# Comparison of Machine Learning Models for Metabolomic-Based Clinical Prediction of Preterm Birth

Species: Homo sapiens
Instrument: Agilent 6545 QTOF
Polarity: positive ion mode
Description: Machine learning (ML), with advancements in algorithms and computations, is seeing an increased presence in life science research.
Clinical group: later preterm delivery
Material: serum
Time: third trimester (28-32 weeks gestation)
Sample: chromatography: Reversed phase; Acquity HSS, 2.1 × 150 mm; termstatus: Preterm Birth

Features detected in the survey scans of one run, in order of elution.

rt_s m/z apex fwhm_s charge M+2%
191 332.206 1.2e3 3 - -
191 133.052 8.8e2 5 - -
191 195.110 1.9e3 4 - -
191 471.230 5.2e2 3 - -
191 207.024 1.2e3 6 - -
191 152.107 6.2e2 4 - -
192 227.139 3.6e3 4 - -
192 178.122 1.0e3 5 - -
192 242.100 8.7e2 6 - -
192 168.101 5.8e2 10 - -
192 100.112 1.2e3 4 - -
192 193.084 9.0e2 4 - -
192 97.008 7.6e2 93 - -
192 348.189 4.8e2 4 - -
193 146.118 2.3e3 4 - -
193 287.109 1.2e3 5 - -
193 176.128 9.3e2 4 - -
193 126.091 7.4e2 4 - -
193 201.074 9.2e2 7 - -
193 379.183 5.2e2 4 - -
194 209.097 5.2e2 11 - -
194 380.254 6.6e2 6 - -
194 165.053 7.1e2 5 - -
195 143.070 1.3e3 4 - -
195 115.075 5.9e2 4 - -
195 306.150 2.4e3 11 - -
195 214.144 1.6e3 3 - -
195 229.155 5.0e2 6 - -
196 215.089 2.7e3 4 1 -
196 237.084 1.6e3 3 - -
196 165.112 9.3e2 4 - -
196 335.157 9.8e2 9 - -
196 175.034 7.4e2 4 - -
196 183.100 5.8e2 6 - -
196 290.147 5.2e2 4 - -
197 303.141 2.7e3 5 1 -
197 220.146 1.9e3 4 - -
197 221.091 6.9e2 7 - -
197 222.144 5.9e2 4 - -
197 276.143 1.7e3 4 - -
197 164.069 1.0e3 7 - -
197 189.075 7.0e2 6 - -
197 283.165 1.5e3 11 1 -
198 185.115 2.9e3 4 1 -
198 244.129 1.3e3 3 - -
198 109.101 5.3e2 5 - -
198 250.105 2.2e3 3 - -
198 222.112 5.6e2 10 - -
199 184.133 8.2e2 4 - -
199 70.013 2.9e3 133 - -
199 213.073 2.1e3 5 - -
199 191.093 2.0e3 3 - -
199 209.079 1.8e3 5 - -
199 187.077 1.0e3 3 - -
200 211.094 2.5e3 13 - -
200 199.058 1.6e3 7 - -
200 225.073 2.2e3 7 - -
200 197.128 7.9e2 4 - -
200 152.107 7.3e2 3 - -
200 195.074 2.9e3 3 - -
200 195.113 1.0e3 4 - -
200 192.099 8.5e2 3 - -
201 582.298 1.8e3 4 1 -
201 273.130 5.6e2 6 - -
201 542.294 3.5e3 3 1 -
201 323.157 3.4e3 10 1 -
201 182.079 2.8e3 4 - -
201 180.102 8.9e2 5 - -
201 167.068 7.4e2 5 - -
201 201.044 6.1e2 4 - -
202 145.086 1.1e3 4 - -
202 124.042 9.1e2 3 - -
202 324.142 7.9e2 4 - -
202 89.531 7.5e2 3 - -
202 109.064 6.1e2 5 - -
202 376.161 5.3e2 4 - -
202 173.065 4.8e2 2 - -
202 367.149 2.9e3 6 1 -
202 247.049 2.1e3 4 - -
202 167.997 1.1e3 3 - -
202 351.152 1.0e3 6 - -
202 289.126 9.6e2 6 - -
202 267.131 8.3e2 4 - -
202 293.090 6.2e2 4 - -
202 110.012 5.4e2 4 - -
202 139.073 5.1e2 4 - -
202 432.210 2.4e3 4 1 -
202 277.116 1.9e3 6 - -
202 334.173 1.2e3 3 - -
203 367.183 2.6e3 5 - -
203 171.099 1.7e3 3 - -
203 196.095 8.9e2 19 - -
203 425.188 2.4e3 2 1 -
203 184.097 2.2e3 4 - -
203 521.334 2.0e3 3 1 26
203 163.034 1.4e3 4 - -
203 202.047 5.9e2 5 - -
203 202.107 1.2e3 4 - -
203 170.081 9.9e2 3 - -
203 395.178 7.2e2 7 - -
